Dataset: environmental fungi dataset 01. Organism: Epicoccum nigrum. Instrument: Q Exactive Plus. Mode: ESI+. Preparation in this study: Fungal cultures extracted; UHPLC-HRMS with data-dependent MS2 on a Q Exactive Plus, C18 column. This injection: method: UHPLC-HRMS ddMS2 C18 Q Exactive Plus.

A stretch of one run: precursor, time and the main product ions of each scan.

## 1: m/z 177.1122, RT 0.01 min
61.029 100
89.060 56
149.024 33
167.056 17

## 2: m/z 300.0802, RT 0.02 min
59.963 7
66.939 29
73.048 28
74.047 8
79.975 7
91.058 41
183.176 8
227.042 8
263.072 7
268.999 7
269.997 100
272.163 7
284.050 42
286.027 68

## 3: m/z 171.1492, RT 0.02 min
55.055 9
57.071 2
69.071 7
72.045 59
82.946 2
83.086 13
85.102 2
89.072 55
97.102 2
171.149 100

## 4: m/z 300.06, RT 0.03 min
63.986 7
73.048 40
76.020 7
91.058 62
92.057 10
93.055 11
146.179 9
148.070 8
227.042 8
228.041 9
268.000 12
268.996 11
269.997 100
284.050 39
286.030 61
300.061 62

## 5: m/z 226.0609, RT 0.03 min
56.914 5
65.962 49
212.010 32
226.063 100

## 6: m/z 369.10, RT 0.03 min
66.067 12
66.071 12
73.048 4
91.058 5
225.043 3
266.998 10
281.052 10
283.031 7
299.062 100

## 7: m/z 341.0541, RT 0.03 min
73.048 57
91.058 100
212.886 3
268.980 19
285.010 32
299.061 4
324.986 4
341.055 47

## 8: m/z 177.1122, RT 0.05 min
61.029 100
89.060 59
149.024 40
149.044 3
167.056 16
169.034 4

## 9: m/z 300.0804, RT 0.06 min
65.955 69
67.010 7
73.048 11
74.047 8
91.058 50
93.055 15
255.955 7
268.997 11
269.997 100
284.052 18
286.030 72

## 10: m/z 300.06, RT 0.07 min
73.048 37
91.058 50
92.057 13
93.055 10
108.148 7
163.919 9
226.045 9
244.875 7
268.999 25
269.996 100
284.049 33
285.028 7
286.028 48
300.060 69

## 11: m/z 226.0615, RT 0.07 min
65.959 42
65.963 45
156.865 8
212.007 13
215.003 11
226.063 100

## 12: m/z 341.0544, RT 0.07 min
73.048 37
90.939 3
91.058 100
221.089 3
268.979 25
269.015 3
285.010 37
299.062 3
303.021 5
324.989 6
341.056 40

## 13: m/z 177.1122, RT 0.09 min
61.029 100
89.060 48
149.024 40
167.056 11

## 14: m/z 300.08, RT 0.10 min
63.904 6
65.952 36
65.956 15
73.048 29
74.047 7
75.045 7
77.088 5
91.058 42
135.904 7
226.044 9
227.042 7
228.042 12
268.001 8
268.998 8
269.997 100
284.051 38
286.028 65

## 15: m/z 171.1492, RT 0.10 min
55.055 12
69.071 7
72.045 55
83.086 13
89.072 50
171.149 100

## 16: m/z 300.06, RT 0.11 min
55.052 5
65.965 41
73.047 29
74.047 11
91.058 34
92.057 10
93.055 8
187.788 6
206.101 6
227.040 6
265.925 5
267.999 9
268.998 9
269.997 100
284.050 33
286.028 55
300.062 63

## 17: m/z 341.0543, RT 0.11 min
73.048 50
91.058 100
268.979 29
269.009 4
285.010 30
299.061 5
341.055 50

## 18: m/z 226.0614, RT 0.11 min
92.995 5
212.010 23
226.063 100

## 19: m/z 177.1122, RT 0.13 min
61.029 100
89.060 51
149.024 43
167.055 18
169.035 4

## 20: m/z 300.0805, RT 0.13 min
55.948 6
73.048 22
80.075 6
91.058 42
92.057 9
93.055 12
228.041 10
269.000 7
269.997 100
284.050 32
286.029 63

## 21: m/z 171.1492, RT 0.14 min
55.055 11
69.071 7
72.045 54
83.086 13
89.072 67
171.149 100

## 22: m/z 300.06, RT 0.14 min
64.912 6
65.964 53
73.047 20
91.058 43
93.055 11
133.026 5
228.041 11
267.999 10
268.996 20
269.997 100
284.049 35
286.029 43
300.061 73

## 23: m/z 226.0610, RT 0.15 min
51.904 6
66.068 37
67.922 5
85.868 5
210.011 6
210.031 11
211.010 5
212.009 37
214.063 5
226.063 100

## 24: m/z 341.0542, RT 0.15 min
73.048 44
91.058 100
268.978 18
285.009 30
303.020 3
324.986 4
341.054 50

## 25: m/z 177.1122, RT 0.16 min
61.029 100
89.060 57
149.024 40
149.045 3
167.056 13
169.035 7

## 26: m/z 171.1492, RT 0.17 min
55.055 10
69.071 3
72.045 57
82.946 2
83.086 17
89.072 53
111.852 2
171.149 100

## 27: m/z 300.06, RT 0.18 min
65.962 42
65.966 42
68.951 9
73.047 19
91.058 23
93.054 13
269.996 75
284.050 72
286.028 97
290.027 12
300.062 100

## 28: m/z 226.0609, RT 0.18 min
66.069 59
138.177 6
210.013 7
212.010 36
226.063 100

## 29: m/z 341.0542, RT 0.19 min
73.048 45
91.058 100
268.979 18
285.010 31
299.062 3
336.268 3
341.055 48

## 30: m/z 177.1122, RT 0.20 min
61.029 100
89.060 53
149.023 38
167.055 16
169.035 8

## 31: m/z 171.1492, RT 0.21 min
55.055 12
66.937 2
66.940 2
69.071 3
72.045 53
83.086 17
89.072 64
171.149 100

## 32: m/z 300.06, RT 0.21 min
56.943 5
72.939 5
73.048 26
91.058 30
190.004 5
228.043 7
267.999 21
268.996 7
269.996 56
276.874 7
284.051 31
286.030 34
288.007 5
300.063 100

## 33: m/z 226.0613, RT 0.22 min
66.950 27
157.974 41
158.980 11
195.067 10
202.972 39
210.011 12
212.012 22
220.906 15
226.063 100

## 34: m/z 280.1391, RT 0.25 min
69.034 4
72.082 17
84.081 12
87.032 4
97.029 5
102.092 4
112.040 4
118.087 13
127.039 4
130.086 7
198.113 6
216.123 29
234.134 9
244.118 33
262.129 100
280.140 8

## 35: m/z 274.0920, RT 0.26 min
65.889 8
70.066 6
81.034 5
84.045 39
97.029 85
109.029 14
114.055 11
127.040 7
130.050 100
142.050 17
154.050 11
164.071 11
192.066 16
226.071 30
238.071 75
256.082 40
256.129 5
274.093 21

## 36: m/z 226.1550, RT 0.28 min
70.066 25
84.045 3
84.081 15
97.029 3
125.071 34
130.050 5
154.074 8
181.133 5
209.129 100
226.155 90

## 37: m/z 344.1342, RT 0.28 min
95.050 4
97.029 6
107.049 7
119.049 8
123.044 16
136.076 12
147.044 6
148.076 14
165.055 11
182.081 14
194.081 5
225.967 5
238.975 10
280.118 17
298.129 4
308.113 28
326.124 100
344.134 11

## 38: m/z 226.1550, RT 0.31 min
70.066 25
84.081 15
125.071 37
154.074 8
181.134 5
209.129 100
226.155 98

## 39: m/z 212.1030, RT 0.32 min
70.066 7
125.071 46
153.066 9
166.098 5
195.077 100
195.113 4
212.103 22

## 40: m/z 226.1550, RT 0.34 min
70.066 22
84.081 15
125.071 33
154.074 7
181.134 5
209.129 100
226.155 94

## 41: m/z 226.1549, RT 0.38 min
70.066 20
84.081 14
125.071 29
154.074 7
181.134 5
209.129 100
226.155 97

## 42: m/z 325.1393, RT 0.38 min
84.081 100
179.034 4
196.060 15
262.108 3
307.129 29
325.140 43

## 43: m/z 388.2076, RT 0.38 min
70.066 32
82.066 3
84.081 13
110.061 3
125.071 25
154.074 4
179.118 33
181.134 3
207.113 36
209.129 16
226.155 4
304.166 40
316.165 4
334.176 10
352.187 12
370.198 17
388.208 100

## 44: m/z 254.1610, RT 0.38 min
70.066 11
98.061 12
122.097 2
125.071 14
167.118 16
194.129 10
195.113 61
237.134 5
254.161 100

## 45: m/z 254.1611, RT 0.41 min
70.066 12
98.061 10
125.071 13
167.118 14
194.129 8
195.113 65
237.135 4
254.161 100

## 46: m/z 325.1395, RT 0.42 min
56.050 4
84.081 100
179.034 4
196.061 17
262.107 4
307.129 36
325.140 54

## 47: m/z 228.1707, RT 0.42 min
72.082 15
82.066 5
84.081 20
85.040 8
99.092 15
112.076 7
127.087 22
129.102 4
138.128 6
183.149 11
211.144 100
228.171 92

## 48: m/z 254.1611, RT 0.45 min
70.066 10
98.061 8
125.071 10
167.118 12
194.129 7
195.113 60
237.135 4
254.161 100

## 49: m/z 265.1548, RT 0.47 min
100.076 38
103.055 5
107.050 10
120.081 100
122.072 9
166.086 76

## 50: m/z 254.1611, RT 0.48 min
70.066 9
98.061 9
125.071 12
167.118 15
194.129 7
195.113 54
237.135 3
254.161 100

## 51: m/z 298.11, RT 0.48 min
65.890 4
73.048 7
91.058 7
135.030 5
152.057 100
153.041 8
166.072 67
167.057 4
226.043 4
267.999 15
282.051 7
284.031 9

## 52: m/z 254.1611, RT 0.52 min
70.066 12
98.061 9
125.071 13
167.118 15
194.129 7
195.113 63
237.134 4
254.161 100

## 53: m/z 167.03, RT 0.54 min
104.058 7
120.081 13
121.084 100
132.053 3
139.039 4
167.034 40

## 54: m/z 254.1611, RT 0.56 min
70.066 10
98.061 8
125.071 9
167.118 13
194.129 6
195.113 55
237.135 3
254.161 100

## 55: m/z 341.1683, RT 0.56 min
65.893 6
73.048 7
91.058 18
182.079 100
268.978 5
285.010 7

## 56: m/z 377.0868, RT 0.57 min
66.024 4
151.039 40
179.034 32
181.050 19
197.045 100
331.081 4
359.076 16

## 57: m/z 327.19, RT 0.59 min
73.047 4
91.058 10
168.100 22
182.079 100
268.979 6

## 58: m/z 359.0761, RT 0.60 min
91.058 11
151.039 10
163.039 6
179.034 22
180.042 33
181.050 21
183.080 6
193.049 13
211.075 11
239.070 7
257.081 15
275.055 8
285.076 16
303.086 14
313.071 26
331.081 66
341.066 8
359.075 100

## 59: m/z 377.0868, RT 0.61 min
151.039 49
179.034 36
181.050 19
197.045 100
331.081 4
359.076 15

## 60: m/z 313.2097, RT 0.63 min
91.058 4
168.100 100
169.098 12
225.043 16
267.134 9
277.119 8

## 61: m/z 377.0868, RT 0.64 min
151.039 51
179.034 31
181.049 18
197.045 100
331.081 4
359.076 12

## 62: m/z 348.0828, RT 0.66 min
67.054 5
93.045 7
95.061 4
110.072 5
284.067 14
285.051 4
302.077 85
348.083 100

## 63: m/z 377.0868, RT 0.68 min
151.039 45
179.034 33
181.050 20
197.045 100
331.081 4
359.076 13

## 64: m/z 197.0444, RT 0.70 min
67.055 6
95.050 9
105.034 4
123.044 8
151.039 93
179.034 100
197.045 88

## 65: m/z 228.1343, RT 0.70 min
69.071 3
70.066 4
85.040 18
96.081 4
113.035 6
113.108 18
141.102 35
169.097 17
211.108 100

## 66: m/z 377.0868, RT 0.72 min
151.039 46
179.034 33
181.050 19
197.045 100
331.082 3
359.076 13

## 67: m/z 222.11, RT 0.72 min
119.073 15
143.073 4
158.096 15
176.107 100
222.112 11

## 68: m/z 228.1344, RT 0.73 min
69.071 5
85.040 17
86.097 4
96.081 4
113.035 4
113.108 17
141.102 38
169.097 18
211.108 100
228.134 3

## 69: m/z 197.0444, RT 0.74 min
67.055 6
95.050 11
105.034 4
111.092 3
123.044 7
133.028 4
151.039 95
179.034 100
197.045 84

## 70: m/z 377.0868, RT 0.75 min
151.039 44
179.034 34
181.050 17
197.044 100
331.082 5
359.076 14

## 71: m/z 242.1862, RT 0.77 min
69.071 3
84.081 19
85.040 11
86.097 16
96.081 4
112.076 8
113.108 11
129.102 5
141.102 13
152.143 6
197.165 10
225.160 96
242.186 100

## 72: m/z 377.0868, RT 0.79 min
151.039 43
179.034 33
181.049 20
197.044 100
331.082 4
359.076 15

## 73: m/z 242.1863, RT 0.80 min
69.071 4
84.081 22
85.040 10
86.097 15
96.081 3
112.076 8
113.035 4
113.108 13
129.102 5
141.102 16
152.143 5
197.165 11
225.160 96
242.186 100

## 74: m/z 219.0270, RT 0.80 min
72.938 24
90.948 30
113.964 18
116.964 33
131.987 59
134.974 23
139.019 17
141.959 19
149.961 36
150.969 20
153.956 9
159.969 25
167.972 18
175.123 21
177.992 9
196.003 24
201.016 96
219.027 100
